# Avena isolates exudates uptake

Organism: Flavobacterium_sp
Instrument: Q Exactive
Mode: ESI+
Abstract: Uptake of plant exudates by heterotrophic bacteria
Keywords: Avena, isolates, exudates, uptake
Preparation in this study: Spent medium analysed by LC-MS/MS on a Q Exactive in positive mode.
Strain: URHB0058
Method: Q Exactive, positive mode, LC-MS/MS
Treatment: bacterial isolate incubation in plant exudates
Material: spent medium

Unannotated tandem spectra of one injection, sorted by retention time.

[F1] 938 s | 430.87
136.941, 100; 234.918, 78; 332.895, 17

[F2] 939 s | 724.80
234.918, 100; 332.895, 74; 136.941, 62; 528.850, 23; 430.873, 10; 176.876, 10; 234.942, 3; 178.874, 3

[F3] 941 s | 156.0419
156.043, 100; 110.072, 33; 74.097, 13; 130.063, 9; 111.075, 1

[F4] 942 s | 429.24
176.876, 100; 234.918, 97; 429.241, 93; 136.941, 85; 232.886, 12; 332.897, 11; 230.888, 7; 212.835, 6; 178.875, 6; 71.066, 6; 390.092, 5; 327.942, 5; 150.073, 4; 95.002, 4

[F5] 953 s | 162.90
162.900, 100; 105.034, 42; 117.955, 6; 64.937, 5

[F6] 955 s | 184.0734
184.074, 100; 86.097, 24; 125.000, 13; 60.082, 6

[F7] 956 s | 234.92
136.941, 100; 160.902, 5; 179.107, 3

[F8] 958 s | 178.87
178.874, 100; 88.022, 12; 95.906, 1; 110.119, 1

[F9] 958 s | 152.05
152.048, 100; 59.074, 18; 58.066, 12; 90.951, 2; 68.061, 1

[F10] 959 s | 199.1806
74.097, 100; 199.181, 84; 100.076, 35; 111.118, 24; 69.071, 22; 175.986, 12

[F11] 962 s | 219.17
136.940, 100; 205.160, 29; 129.824, 17; 203.142, 16

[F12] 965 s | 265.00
241.988, 100; 223.977, 32; 256.003, 23; 149.145, 4; 85.030, 3

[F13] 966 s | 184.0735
184.074, 100; 86.097, 24; 125.000, 14; 60.082, 5

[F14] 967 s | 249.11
160.968, 100; 249.109, 97; 231.099, 9; 161.097, 4; 128.048, 4; 84.082, 3

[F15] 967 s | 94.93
94.930, 100; 68.051, 26; 67.055, 8; 82.983, 7

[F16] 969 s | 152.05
152.048, 100; 59.074, 16; 58.066, 12; 134.060, 1; 116.074, 1; 120.084, 1

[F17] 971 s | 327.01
98.985, 100; 174.993, 44; 251.000, 18

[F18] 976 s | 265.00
241.988, 100; 223.978, 36; 256.004, 29

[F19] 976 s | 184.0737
184.074, 100; 86.097, 23; 125.000, 11; 60.082, 5; 87.101, 1

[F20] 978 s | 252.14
98.985, 100; 104.108, 54; 162.964, 35; 241.988, 8; 160.967, 7; 174.994, 5; 58.889, 5; 92.014, 4

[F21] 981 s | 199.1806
74.097, 100; 199.182, 85; 100.077, 37; 111.117, 27; 69.071, 23; 175.985, 17; 157.975, 3

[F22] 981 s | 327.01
98.985, 100; 174.993, 57; 251.001, 13; 161.077, 3; 252.052, 3

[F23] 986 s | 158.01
111.075, 100; 110.072, 36; 116.972, 28; 116.987, 14; 98.976, 10; 152.970, 8; 114.056, 8; 96.065, 8; 109.947, 6; 102.037, 6

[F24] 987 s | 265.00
241.988, 100; 223.978, 46; 256.004, 29; 212.834, 3

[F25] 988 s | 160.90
160.902, 100; 144.066, 14; 97.029, 12; 115.040, 6; 51.915, 2

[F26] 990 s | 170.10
170.097, 100; 89.072, 57; 72.045, 27; 83.086, 5; 92.050, 3

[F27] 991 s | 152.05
152.048, 100; 59.074, 18; 58.066, 14; 105.105, 1; 82.876, 1

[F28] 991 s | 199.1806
74.097, 100; 199.181, 74; 100.076, 41; 69.071, 30; 111.118, 29; 175.985, 11

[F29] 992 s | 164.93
142.035, 100; 164.931, 93; 119.020, 30; 160.046, 22; 62.983, 15; 124.025, 8; 137.030, 7; 101.009, 5; 69.961, 4; 129.972, 4; 135.853, 4

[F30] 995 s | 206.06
146.982, 100; 149.024, 38; 116.053, 18; 86.097, 14; 150.027, 9

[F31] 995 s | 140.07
140.069, 100; 74.097, 52; 98.976, 31; 116.987, 31; 134.997, 26; 114.090, 2; 92.922, 2

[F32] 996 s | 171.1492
171.150, 100; 89.072, 51; 72.045, 28; 83.087, 7

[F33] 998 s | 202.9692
143.032, 100; 120.967, 24; 157.051, 6; 144.035, 5; 62.983, 4; 154.158, 4

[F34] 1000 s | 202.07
143.032, 100; 202.069, 99; 120.967, 19

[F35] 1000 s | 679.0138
268.999, 100; 186.996, 45; 515.009, 35; 433.006, 24; 104.993, 14; 351.004, 7

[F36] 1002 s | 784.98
292.960, 100; 456.967, 36; 620.973, 35; 128.954, 33; 538.970, 31; 374.963, 31; 702.979, 31; 784.983, 27; 268.999, 6; 186.997, 4

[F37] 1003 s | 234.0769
234.078, 100; 144.994, 92; 128.954, 45; 112.074, 22; 193.132, 4; 179.108, 3

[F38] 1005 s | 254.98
104.993, 100; 90.977, 21; 186.996, 15; 172.980, 9; 98.985, 6

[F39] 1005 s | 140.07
140.069, 100; 74.097, 40; 116.986, 19; 134.997, 14; 98.976, 13; 114.089, 6

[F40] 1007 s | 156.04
156.043, 100; 110.072, 56; 74.097, 13; 130.064, 4; 89.942, 2

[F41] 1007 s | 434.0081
186.996, 100; 268.999, 94; 104.993, 86; 270.003, 16; 187.999, 10; 105.996, 4

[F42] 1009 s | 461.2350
379.233, 100; 461.236, 16; 320.159, 12; 380.236, 8

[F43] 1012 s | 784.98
292.960, 100; 620.973, 38; 702.977, 36; 456.967, 31; 374.964, 31; 538.970, 30; 128.954, 29; 784.982, 28; 268.999, 8; 186.996, 6; 480.929, 4; 562.930, 3

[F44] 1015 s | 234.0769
144.994, 100; 234.078, 89; 128.954, 55; 112.074, 25; 193.132, 6; 88.023, 5; 168.174, 3

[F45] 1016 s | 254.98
104.993, 100; 90.978, 22; 186.997, 11; 172.980, 10

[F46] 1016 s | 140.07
140.069, 100; 74.097, 43; 116.987, 15; 98.976, 14; 134.997, 14; 114.090, 5; 75.101, 1

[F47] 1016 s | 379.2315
379.233, 100; 320.159, 26; 209.091, 4; 192.064, 2; 151.085, 2; 264.132, 2; 89.933, 1

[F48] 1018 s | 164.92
164.921, 100; 142.035, 31; 62.983, 10; 119.020, 9; 160.046, 5

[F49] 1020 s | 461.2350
379.233, 100; 320.159, 17; 461.235, 16; 380.235, 8

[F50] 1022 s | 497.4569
128.954, 100; 250.950, 40; 332.954, 26; 292.960, 19; 414.956, 13; 233.189, 3; 201.931, 3

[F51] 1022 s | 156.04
110.072, 100; 156.043, 97; 74.097, 11; 130.063, 8; 95.061, 4

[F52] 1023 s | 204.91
164.921, 100; 149.024, 32; 204.914, 12; 146.982, 11; 57.071, 4; 62.983, 3

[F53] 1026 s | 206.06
146.982, 100; 164.921, 66; 149.024, 57; 116.053, 22; 86.097, 12; 150.027, 9; 166.916, 9; 57.071, 4

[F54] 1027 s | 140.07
140.069, 100; 74.097, 41; 116.987, 31; 98.976, 24; 134.997, 22; 114.089, 2; 56.966, 2; 71.953, 1

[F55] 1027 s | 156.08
110.072, 100; 156.077, 30; 95.061, 9; 74.097, 4; 130.064, 4

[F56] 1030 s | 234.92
128.954, 100; 144.993, 12

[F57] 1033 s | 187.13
104.993, 100; 88.022, 50; 187.127, 50; 83.086, 6

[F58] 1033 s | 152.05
152.048, 100; 59.074, 16; 58.066, 11; 116.060, 2; 78.036, 1; 90.061, 1

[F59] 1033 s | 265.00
241.988, 100; 223.978, 45; 256.003, 39; 117.957, 4; 87.893, 3

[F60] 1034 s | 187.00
104.993, 100; 88.022, 60; 83.086, 7; 163.019, 5

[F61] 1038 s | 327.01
98.985, 100; 174.993, 47; 251.001, 13; 144.928, 4; 304.952, 4; 178.979, 3

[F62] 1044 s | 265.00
241.988, 100; 223.978, 41; 256.004, 31

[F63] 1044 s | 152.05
152.048, 100; 59.074, 18; 58.066, 12; 91.998, 1; 100.069, 1; 68.915, 1

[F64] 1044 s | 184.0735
184.074, 100; 86.097, 23; 125.000, 15; 60.082, 6

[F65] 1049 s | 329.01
98.985, 100; 174.993, 36; 176.990, 12; 252.999, 7; 251.000, 4; 212.848, 4; 150.817, 3; 322.387, 3

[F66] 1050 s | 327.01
98.985, 100; 174.993, 72; 251.000, 25; 212.841, 4; 267.833, 4; 113.946, 4; 247.073, 4

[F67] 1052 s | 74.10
74.097, 100; 56.051, 13

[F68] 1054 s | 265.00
241.988, 100; 223.977, 34; 256.003, 29; 241.964, 4

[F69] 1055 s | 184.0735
184.074, 100; 86.097, 24; 125.000, 13; 60.082, 5

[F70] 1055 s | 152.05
152.048, 100; 59.074, 16; 58.066, 13; 132.937, 1; 53.894, 1

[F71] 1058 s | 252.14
98.985, 100; 104.108, 56; 174.992, 7; 116.055, 5

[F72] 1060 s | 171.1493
171.150, 100; 89.072, 51; 72.045, 23; 83.086, 6

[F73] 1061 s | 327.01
98.985, 100; 174.993, 48; 251.001, 15; 128.954, 4; 301.925, 3

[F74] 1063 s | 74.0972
74.097, 100; 56.051, 11; 56.075, 1; 51.009, 1

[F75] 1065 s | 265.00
241.988, 100; 223.978, 40; 256.004, 25

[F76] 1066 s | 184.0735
184.074, 100; 86.097, 25; 125.000, 12; 60.082, 6

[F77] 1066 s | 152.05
152.048, 100; 59.074, 20; 58.066, 13

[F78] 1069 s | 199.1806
74.097, 100; 199.181, 79; 100.076, 35; 111.117, 24; 69.071, 19; 175.986, 14; 95.061, 4

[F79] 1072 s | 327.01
98.985, 100; 174.993, 54; 251.001, 13; 260.064, 3

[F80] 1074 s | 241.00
62.983, 100; 213.993, 84; 232.004, 68; 196.980, 37; 223.978, 30; 171.002, 22; 212.821, 15; 81.046, 13; 59.027, 12

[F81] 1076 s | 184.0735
184.074, 100; 86.097, 26; 125.000, 14; 60.082, 5

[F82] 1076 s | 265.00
241.988, 100; 223.977, 42; 256.004, 36

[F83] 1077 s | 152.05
152.048, 100; 59.074, 17; 58.066, 17; 89.060, 1

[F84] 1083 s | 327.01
98.985, 100; 174.993, 47; 251.001, 21; 229.956, 3

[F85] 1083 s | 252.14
98.985, 100; 104.108, 55; 241.989, 16; 132.102, 6; 244.050, 5; 80.907, 4

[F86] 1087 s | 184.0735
184.074, 100; 86.097, 24; 125.000, 13; 60.082, 5

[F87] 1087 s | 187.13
187.127, 100; 88.022, 81; 83.087, 13; 181.029, 3; 163.018, 3

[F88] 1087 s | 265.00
241.988, 100; 223.978, 40; 256.004, 31

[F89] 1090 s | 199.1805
74.097, 100; 199.181, 89; 111.118, 39; 100.076, 31; 69.071, 24; 175.986, 13

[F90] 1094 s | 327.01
98.985, 100; 174.993, 53; 251.001, 14

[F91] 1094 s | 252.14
98.985, 100; 104.108, 61; 194.917, 5; 128.063, 5; 57.020, 4; 59.050, 4
